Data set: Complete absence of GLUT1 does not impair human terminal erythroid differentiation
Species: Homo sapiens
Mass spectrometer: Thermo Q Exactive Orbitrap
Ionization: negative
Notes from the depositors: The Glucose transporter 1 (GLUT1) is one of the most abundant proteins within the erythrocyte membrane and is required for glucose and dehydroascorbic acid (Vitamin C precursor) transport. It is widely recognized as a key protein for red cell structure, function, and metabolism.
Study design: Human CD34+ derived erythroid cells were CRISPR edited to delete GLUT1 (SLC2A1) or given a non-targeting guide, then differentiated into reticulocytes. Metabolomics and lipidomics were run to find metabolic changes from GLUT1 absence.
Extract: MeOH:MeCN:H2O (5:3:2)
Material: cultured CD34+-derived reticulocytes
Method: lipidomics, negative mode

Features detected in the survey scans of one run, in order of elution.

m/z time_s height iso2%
422.328 118 9.1e5 4
233.154 119 9.8e5 -
353.200 120 3.5e5 -
311.169 121 7.1e6 4
397.226 121 2.0e5 -
544.268 122 2.7e5 -
376.226 122 4.7e5 -
271.228 123 7.1e5 -
429.333 124 2.2e5 -
531.273 125 4.0e5 -
507.273 125 3.0e5 -
199.170 126 6.6e6 1
365.233 126 2.1e5 -
293.179 127 1.9e6 5
561.251 127 3.9e5 -
271.228 128 1.0e6 -
158.974 128 7.6e5 -
245.895 128 3.7e5 -
244.897 128 3.5e5 4
198.904 128 2.0e5 -
325.184 129 7.1e6 4
299.259 129 1.2e6 2
250.145 129 3.9e5 -
339.181 130 2.5e5 -
539.338 130 3.5e5 8
557.349 130 2.8e5 10
263.165 130 2.2e5 -
666.060 131 6.2e5 13
533.289 131 2.5e5 -
297.244 133 1.6e6 2
279.233 133 4.5e5 -
669.401 133 3.5e5 11
378.241 133 3.3e6 2
602.348 133 2.5e5 -
337.206 133 2.1e5 -
165.040 133 3.7e5 6
149.008 133 2.6e5 -
557.289 134 4.7e5 -
450.359 134 1.9e5 -
539.338 134 1.0e6 7
509.288 134 3.4e5 5
638.331 134 3.3e5 7
524.278 134 2.9e5 -
500.278 135 3.3e6 5
339.200 136 4.3e6 5
578.346 136 1.0e6 7
559.304 136 4.6e5 -
213.185 136 8.7e5 -
158.974 136 8.2e5 -
597.344 137 2.1e5 -
528.273 138 4.8e5 -
313.239 138 1.9e5 -
526.294 138 5.6e5 -
205.159 139 5.5e6 1
599.359 139 4.0e6 9
662.355 139 1.8e6 10
683.392 139 3.8e5 -
635.336 139 2.1e5 -
380.257 139 3.6e5 -
755.438 141 3.1e5 13
321.211 141 3.6e5 -
604.362 141 1.7e5 -
281.249 142 6.8e5 -
464.278 142 5.3e5 -
554.346 143 1.0e7 6
480.309 143 9.2e5 -
684.410 143 2.4e5 -
636.350 143 1.7e5 -
299.259 143 1.9e6 -
750.407 143 7.3e5 9
729.384 143 2.8e5 -
610.337 143 2.6e5 -
847.395 143 2.0e5 -
652.383 143 1.8e5 -
599.320 143 3.3e6 7
524.299 143 1.9e6 -
654.363 143 1.1e6 -
640.347 143 4.2e5 -
299.202 143 2.6e5 -
608.321 143 2.5e5 -
568.326 143 1.9e5 -
473.282 145 5.2e6 5
452.278 145 2.7e6 4
622.336 145 1.1e6 11
158.974 145 1.0e6 -
582.342 145 5.5e5 -
538.315 145 1.8e5 -
550.315 145 5.7e5 -
309.205 145 4.7e5 -
239.201 145 3.8e5 -
682.394 145 2.6e5 -
506.325 145 2.2e5 -
489.278 145 2.0e5 -
594.342 145 2.0e5 -
393.301 145 1.7e5 -
227.201 146 3.0e7 1
580.362 146 2.4e6 6
277.217 146 2.6e5 -
528.309 146 2.3e6 5
687.412 146 9.7e5 11
610.372 146 2.8e5 -
507.311 146 2.5e5 -
608.357 146 1.7e5 -
650.368 147 4.5e5 -
669.401 147 2.6e5 -
478.294 148 9.3e5 -
538.351 148 2.4e5 -
524.351 148 1.9e5 -
671.417 148 1.1e6 10
540.367 148 4.6e5 -
740.472 148 4.4e5 11
395.244 149 4.3e6 3
734.412 149 2.5e6 12
831.400 149 7.4e5 20
755.449 149 5.3e5 13
773.485 149 4.0e5 14
578.347 149 3.4e5 -
556.304 149 2.9e5 -
707.394 149 2.5e5 35
553.354 149 2.2e5 -
568.362 150 1.0e6 7
521.327 150 2.4e5 -
509.327 150 2.0e5 -
327.233 150 4.9e5 -
489.278 150 2.5e5 -
436.283 151 5.7e5 -
566.383 151 5.5e5 6
253.217 151 1.7e6 1
708.446 152 2.9e5 -
692.451 152 2.5e5 12
669.401 153 5.8e5 -
732.397 153 4.4e5 -
294.135 153 3.2e5 -
303.233 153 3.7e6 -
462.299 153 9.0e5 -
464.315 153 1.9e5 -
241.217 154 5.4e6 1
727.443 155 1.6e6 13
790.439 155 5.1e5 -
491.317 155 3.8e5 -
606.378 155 1.9e5 -
279.233 155 6.8e6 -
653.406 155 3.9e6 -
559.346 155 7.8e5 -
640.352 155 7.6e5 -
577.357 155 6.8e5 -
530.325 155 4.8e5 -
305.197 155 3.2e5 -
341.270 155 2.8e5 -
582.377 156 4.1e7 6
508.340 156 3.3e6 -
866.577 156 1.6e6 11
1105.741 156 5.7e5 -
585.352 156 4.9e5 -
664.380 156 4.4e5 -
568.362 156 3.5e5 -
687.410 156 2.4e5 -
874.508 156 1.9e5 -
558.334 156 1.8e5 -
716.402 156 1.8e5 -
655.421 158 5.0e7 11
718.417 158 1.2e7 -
739.454 158 3.1e6 -
691.398 158 2.7e6 -
815.404 158 9.5e5 20
715.443 158 7.1e5 -
306.135 158 5.5e5 -
677.403 158 3.8e5 -
721.426 158 2.6e5 -
864.561 158 2.0e5 -
480.309 158 2.8e6 -
507.348 158 1.8e6 48
329.249 158 1.4e6 -
267.233 158 9.8e5 -
671.417 158 2.8e5 -
579.349 158 2.2e5 -
481.332 159 8.8e5 -
250.145 160 3.5e5 -
892.592 160 2.1e5 -
305.248 160 1.2e6 -
223.028 160 1.1e6 -
239.059 160 5.6e5 -
239.023 160 2.1e5 -
846.550 160 2.0e5 -
255.233 161 3.8e8 1
533.455 161 2.3e6 -
511.473 161 2.0e6 -
389.291 161 8.0e5 -
585.528 161 7.7e5 -
585.509 161 7.2e5 -
340.210 161 7.2e5 -
254.807 161 5.5e5 -
256.222 161 4.6e5 -
858.514 161 3.9e5 -
255.657 161 3.7e5 -
244.897 161 2.9e5 -
198.904 161 2.1e5 -
224.027 161 2.0e5 -
426.359 161 2.0e5 -
606.378 161 1.9e5 -
